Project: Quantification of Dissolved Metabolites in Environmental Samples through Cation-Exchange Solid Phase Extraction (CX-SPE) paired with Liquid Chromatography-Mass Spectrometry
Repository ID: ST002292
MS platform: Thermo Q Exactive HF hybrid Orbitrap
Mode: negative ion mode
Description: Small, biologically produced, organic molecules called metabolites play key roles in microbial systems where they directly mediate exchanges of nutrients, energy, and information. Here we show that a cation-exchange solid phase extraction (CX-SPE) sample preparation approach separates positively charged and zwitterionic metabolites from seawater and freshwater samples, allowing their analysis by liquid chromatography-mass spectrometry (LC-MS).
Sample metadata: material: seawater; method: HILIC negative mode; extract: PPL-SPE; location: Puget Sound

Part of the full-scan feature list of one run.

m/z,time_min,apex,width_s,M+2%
164.057,5.57,6.2e4,19,-
149.071,5.57,6.1e4,14,-
140.046,5.57,6.1e4,7,-
240.089,5.57,6.0e4,19,-
180.077,5.57,5.9e4,29,-
76.003,5.57,5.9e4,18,-
96.044,5.57,5.8e4,13,-
221.154,5.57,5.7e4,105,-
182.046,5.57,5.6e4,32,-
189.089,5.57,5.6e4,23,-
115.050,5.57,5.2e4,6,-
170.046,5.57,5.1e4,30,-
226.085,5.57,5.1e4,13,-
141.066,5.57,4.9e4,8,-
139.062,5.57,4.9e4,29,-
217.072,5.57,4.6e4,30,-
232.084,5.57,4.5e4,31,-
152.082,5.57,4.4e4,12,-
97.003,5.57,4.1e4,7,-
165.041,5.57,4.1e4,55,-
183.004,5.57,4.0e4,41,-
210.059,5.58,2.1e5,26,-
158.126,5.58,5.0e4,102,-
267.100,5.58,4.9e4,42,-
204.071,5.58,4.7e4,13,-
61.003,5.60,6.9e4,5,-
228.070,5.60,4.3e4,15,-
61.017,5.62,1.6e5,18,-
172.142,5.62,5.2e4,28,-
162.959,5.62,4.5e4,54,-
101.035,5.63,5.1e4,48,-
61.036,5.63,4.6e4,10,-
228.205,5.63,4.5e4,24,-
241.072,5.63,4.0e4,10,-
137.046,5.66,9.2e4,17,-
108.995,5.66,5.4e4,25,-
285.271,5.66,4.1e4,12,-
68.024,5.66,4.1e4,10,-
90.009,5.71,3.4e5,11,-
93.008,5.71,3.4e5,11,-
